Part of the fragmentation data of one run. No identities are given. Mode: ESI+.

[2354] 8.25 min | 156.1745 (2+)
w, 0-10% at m/z 83.0491.
s, 40-100% at m/z 58.0654 / 156.1746.

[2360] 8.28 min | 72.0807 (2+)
w, 0-10% at m/z 55.0545.
s, 40-100% at m/z 72.0808.

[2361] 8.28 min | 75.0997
w, 0-10% at m/z 58.0290.
s, 40-100% at m/z 75.0998.

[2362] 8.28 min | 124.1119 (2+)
w, 0-10% at m/z 56.0497 / 68.0495 / 70.0651 / 80.0494 / 82.0526 / 82.0650 / 83.0238 / 83.0559 / 94.0650 / 95.0730 / 96.0443 / 97.0477 / 107.0320 / 107.0854 / 109.0885 / 122.0964.
m, 10-40% at m/z 79.0542 / 81.0528 / 81.0698 / 83.0603 / 96.0807.
s, 40-100% at m/z 124.1120.

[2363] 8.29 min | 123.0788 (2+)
w, 0-10% at m/z 78.0338 / 106.0286.
m, 10-40% at m/z 82.0525 / 96.0443.
s, 40-100% at m/z 80.0494.

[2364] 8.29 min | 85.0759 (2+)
w, 0-10% at m/z 58.0654.
m, 10-40% at m/z 68.0495.
s, 40-100% at m/z 85.0760.

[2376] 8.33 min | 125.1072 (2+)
w, 0-10% at m/z 55.0545 / 56.0497 / 68.0495 / 70.0652 / 79.0542 / 80.0494 / 80.0575 / 81.0698 / 82.0651 / 82.0731 / 83.0603 / 84.0443 / 96.0807 / 97.0760 / 107.0855 / 108.0807 / 110.0838.
m, 10-40% at m/z 84.0807.
s, 40-100% at m/z 125.1073.

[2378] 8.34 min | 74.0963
s, 40-100% at m/z 74.0964.

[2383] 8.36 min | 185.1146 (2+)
w, 0-10% at m/z 58.0654 / 70.0652 / 74.0963 / 96.0806 / 98.0964 / 100.1120 / 114.1277 / 140.1069 / 141.1386 / 142.1225 / 167.1543.
m, 10-40% at m/z 86.0963 / 114.0913.
s, 40-100% at m/z 72.0808 / 185.1147.

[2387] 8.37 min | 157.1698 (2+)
w, 0-10% at m/z 59.0687 / 70.0651 / 96.0807 / 98.0964 / 111.0076 / 114.1277 / 157.1702.
m, 10-40% at m/z 58.0654 / 100.1120 / 113.1072.
s, 40-100% at m/z 72.0808 / 86.0964.

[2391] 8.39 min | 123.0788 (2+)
w, 0-10% at m/z 78.0338 / 106.0287.
m, 10-40% at m/z 96.0443.
s, 40-100% at m/z 80.0494.

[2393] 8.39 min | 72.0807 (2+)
w, 0-10% at m/z 55.0545.
s, 40-100% at m/z 72.0808.

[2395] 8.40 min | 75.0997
w, 0-10% at m/z 58.0290.
s, 40-100% at m/z 75.0998.

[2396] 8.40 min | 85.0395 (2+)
w, 0-10% at m/z 58.0654 / 67.0544 / 68.0495.
s, 40-100% at m/z 85.0396.

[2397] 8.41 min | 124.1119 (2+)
w, 0-10% at m/z 55.0546 / 56.0497 / 68.0495 / 70.0651 / 79.0542 / 80.0494 / 82.0525 / 82.0650 / 83.0239 / 83.0559 / 83.0603 / 94.0651 / 95.0729 / 96.0443 / 97.0477 / 107.0319 / 107.0854 / 109.0885 / 122.0963.
m, 10-40% at m/z 81.0528 / 81.0698 / 96.0807.
s, 40-100% at m/z 124.1120.

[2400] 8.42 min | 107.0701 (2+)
w, 0-10% at m/z 63.0442 / 66.0339 / 72.9853 / 87.7339 / 91.0542 / 101.8618 / 110.0496 / 112.8788 / 114.3194.
s, 40-100% at m/z 89.0596.

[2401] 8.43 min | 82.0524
m, 10-40% at m/z 67.0417 / 73.9211.
s, 40-100% at m/z 54.0341 / 55.0375 / 82.0525.

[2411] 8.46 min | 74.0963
s, 40-100% at m/z 74.0964.

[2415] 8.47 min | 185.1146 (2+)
w, 0-10% at m/z 58.0653 / 70.0651 / 74.0964 / 98.0964 / 100.1120 / 114.1277 / 140.1070 / 141.1386 / 142.1225 / 156.1384 / 167.1544.
m, 10-40% at m/z 86.0964 / 114.0914.
s, 40-100% at m/z 72.0808 / 185.1148.

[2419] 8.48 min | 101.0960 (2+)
w, 0-10% at m/z 53.0025 / 60.0446.
m, 10-40% at m/z 55.0545.
s, 40-100% at m/z 57.0701 / 59.0606.

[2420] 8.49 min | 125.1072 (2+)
w, 0-10% at m/z 55.0545 / 56.0497 / 69.0699 / 70.0651 / 79.0542 / 80.0494 / 80.0575 / 81.0698 / 82.0651 / 82.0731 / 83.0603 / 84.0444 / 96.0808 / 97.0760 / 97.0842 / 108.0808 / 110.0837.
m, 10-40% at m/z 84.0807.
s, 40-100% at m/z 125.1073.

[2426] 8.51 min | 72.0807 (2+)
w, 0-10% at m/z 55.0545 / 57.0576.
s, 40-100% at m/z 72.0808.

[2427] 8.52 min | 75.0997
w, 0-10% at m/z 58.0290.
s, 40-100% at m/z 75.0998.

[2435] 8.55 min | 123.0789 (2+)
w, 0-10% at m/z 78.0338.
m, 10-40% at m/z 96.0443 / 106.0287 / 123.0802.
s, 40-100% at m/z 80.0494 / 82.0525.

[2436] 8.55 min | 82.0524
m, 10-40% at m/z 54.0341 / 67.0416.
s, 40-100% at m/z 55.0374 / 82.0525.

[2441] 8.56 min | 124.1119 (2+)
w, 0-10% at m/z 55.0544 / 56.0498 / 68.0495 / 69.0698 / 70.0651 / 79.0542 / 80.0494 / 82.0651 / 83.0603 / 94.0651 / 95.0729 / 96.0807 / 97.0760 / 107.0855 / 109.0887 / 122.0964.
m, 10-40% at m/z 81.0698.
s, 40-100% at m/z 124.1120.

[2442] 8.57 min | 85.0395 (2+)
w, 0-10% at m/z 56.0498 / 58.0653 / 66.2870 / 67.0543 / 68.0495 / 71.0415 / 73.8265 / 91.0871.
s, 40-100% at m/z 85.0396.

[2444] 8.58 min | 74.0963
w, 0-10% at m/z 74.0600.
s, 40-100% at m/z 74.0964.

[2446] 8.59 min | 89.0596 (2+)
w, 0-10% at m/z 50.7342 / 50.7927 / 55.3607 / 71.0686 / 72.0808 / 72.8382 / 83.9789 / 85.3219 / 86.4205 / 92.5750 / 103.3150.
m, 10-40% at m/z 58.0289 / 72.0444.
s, 40-100% at m/z 89.0596.

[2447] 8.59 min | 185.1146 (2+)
w, 0-10% at m/z 58.0654 / 70.0651 / 74.0963 / 96.0806 / 98.0963 / 100.1121 / 112.0755 / 114.1276 / 126.1106 / 126.1277 / 140.1069 / 141.1386 / 142.1225 / 167.1542.
m, 10-40% at m/z 86.0963 / 114.0913.
s, 40-100% at m/z 72.0807 / 185.1147.

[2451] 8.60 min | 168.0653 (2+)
w, 0-10% at m/z 72.0808 / 94.0650 / 123.0996 / 124.1120 / 125.1074 / 150.1276 / 151.1310.
m, 10-40% at m/z 122.0600.
s, 40-100% at m/z 150.0549 / 168.0654.

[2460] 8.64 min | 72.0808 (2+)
w, 0-10% at m/z 55.0545.
s, 40-100% at m/z 72.0808.

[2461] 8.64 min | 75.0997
w, 0-10% at m/z 58.0290.
s, 40-100% at m/z 75.0998.

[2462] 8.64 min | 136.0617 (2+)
w, 0-10% at m/z 91.0543 / 108.0888 / 119.0352 / 121.0886.
s, 40-100% at m/z 136.0618.

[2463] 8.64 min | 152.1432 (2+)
w, 0-10% at m/z 58.0654 / 67.0543 / 70.0652 / 79.0541 / 81.0698 / 82.0651 / 84.0808 / 94.0651 / 96.0806 / 107.0856 / 108.0807 / 109.1012 / 110.0349 / 110.0963 / 122.0964 / 123.1040 / 124.0756 / 124.1122 / 135.0300 / 150.1277.
s, 40-100% at m/z 152.1433.

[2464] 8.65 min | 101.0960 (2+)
w, 0-10% at m/z 53.0025 / 60.0446.
m, 10-40% at m/z 55.0545 / 59.0606.
s, 40-100% at m/z 57.0702.

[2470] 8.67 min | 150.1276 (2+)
w, 0-10% at m/z 56.0498 / 58.0654 / 67.0543 / 70.0652 / 79.0541 / 95.0856 / 96.0808 / 105.0699 / 106.0651 / 107.0855 / 108.0807 / 109.0886 / 120.0807 / 121.0885 / 122.0600 / 122.0964 / 134.0965 / 148.1120 / 168.0655.
m, 10-40% at m/z 94.0651 / 135.1042.
s, 40-100% at m/z 150.1277.

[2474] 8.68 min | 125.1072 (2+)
w, 0-10% at m/z 55.0545 / 56.0497 / 70.0651 / 79.0542 / 80.0575 / 82.0651 / 82.0732 / 83.0603 / 84.0444 / 96.0807 / 97.0647 / 97.0760 / 97.0841 / 108.0807 / 110.0837.
m, 10-40% at m/z 84.0807.
s, 40-100% at m/z 125.1073.

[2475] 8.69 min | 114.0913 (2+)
w, 0-10% at m/z 55.0181 / 55.0545 / 58.0654 / 60.0558 / 68.0495 / 69.0699 / 70.0651 / 71.0492 / 71.0685 / 72.0443 / 79.0542 / 86.0600 / 86.0964 / 96.0807 / 97.0648 / 97.0840.
m, 10-40% at m/z 72.0808.
s, 40-100% at m/z 114.0913.

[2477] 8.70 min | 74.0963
w, 0-10% at m/z 74.0600.
s, 40-100% at m/z 74.0964.

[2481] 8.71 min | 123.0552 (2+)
w, 0-10% at m/z 80.0494 / 81.0699 / 96.0443 / 106.0288.
m, 10-40% at m/z 82.0525.
s, 40-100% at m/z 123.0552.

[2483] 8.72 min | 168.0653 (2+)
w, 0-10% at m/z 94.0651 / 150.1276 / 151.1310.
m, 10-40% at m/z 122.0600.
s, 40-100% at m/z 150.0550 / 168.0655.

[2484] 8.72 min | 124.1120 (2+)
w, 0-10% at m/z 55.0545 / 56.0498 / 68.0496 / 70.0652 / 80.0494 / 82.0524 / 82.0650 / 83.0558 / 83.0603 / 94.0650 / 95.0729 / 96.0806 / 107.0855 / 109.0885 / 122.0962.
m, 10-40% at m/z 79.0542 / 81.0698.
s, 40-100% at m/z 124.1120.

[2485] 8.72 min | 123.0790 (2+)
w, 0-10% at m/z 67.0543 / 106.0286.
m, 10-40% at m/z 81.0698 / 95.0855 / 96.0443.
s, 40-100% at m/z 80.0494 / 82.0525 / 123.0803.

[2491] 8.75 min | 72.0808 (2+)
w, 0-10% at m/z 55.0545.
s, 40-100% at m/z 72.0808.

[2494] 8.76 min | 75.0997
w, 0-10% at m/z 58.0290.
s, 40-100% at m/z 75.0998.

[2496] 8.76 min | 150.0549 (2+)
w, 0-10% at m/z 56.0498 / 58.0653 / 67.0543 / 70.0651 / 72.0808 / 79.0542 / 95.0855 / 96.0807 / 105.0699 / 106.0651 / 107.0855 / 108.0807 / 109.0887 / 120.0807 / 121.0887 / 122.0964 / 134.0967 / 148.1121 / 168.0656.
m, 10-40% at m/z 94.0651 / 122.0600 / 135.1042.
s, 40-100% at m/z 150.0550.

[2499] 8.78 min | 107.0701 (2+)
w, 0-10% at m/z 85.7696 / 95.5889 / 102.0889 / 104.0063 / 105.0699 / 107.0701.
m, 10-40% at m/z 63.0442 / 91.0542.
s, 40-100% at m/z 89.0597.

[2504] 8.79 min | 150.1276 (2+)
w, 0-10% at m/z 53.0389 / 56.0497 / 58.0653 / 67.0543 / 70.0652 / 79.0541 / 95.0855 / 105.0699 / 106.0651 / 107.0730 / 107.0855 / 108.0807 / 109.0886 / 120.0807 / 121.0886 / 122.0964 / 134.0967 / 148.1120 / 168.0655.
m, 10-40% at m/z 94.0651 / 122.0600 / 135.1042.
s, 40-100% at m/z 150.1277.

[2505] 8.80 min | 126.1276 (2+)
w, 0-10% at m/z 55.0545 / 56.0498 / 58.0654 / 67.0543 / 69.0699 / 70.0652 / 71.0855 / 71.1320 / 72.0808 / 79.0541 / 81.0698 / 82.0651 / 83.0853 / 84.0444 / 84.0807 / 96.0807 / 97.0886 / 98.0964 / 108.0113 / 109.0760.
s, 40-100% at m/z 126.1277.

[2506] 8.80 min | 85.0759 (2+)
w, 0-10% at m/z 50.5833 / 51.7222 / 56.2000 / 57.0450 / 57.0530 / 61.8682 / 64.1877 / 67.0544 / 70.8461 / 74.0555 / 87.0953 / 91.6098 / 91.6218 / 98.2553 / 101.7697.
m, 10-40% at m/z 58.0654 / 68.0496.
s, 40-100% at m/z 85.0760.

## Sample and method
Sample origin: Mus musculus
MS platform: Thermo Exactive Plus Orbitrap
Genotype: wild type
Material: bone marrow-derived macrophages
Treatment: cystine starvation
Time: 9 h
Method: HILIC, positive mode
This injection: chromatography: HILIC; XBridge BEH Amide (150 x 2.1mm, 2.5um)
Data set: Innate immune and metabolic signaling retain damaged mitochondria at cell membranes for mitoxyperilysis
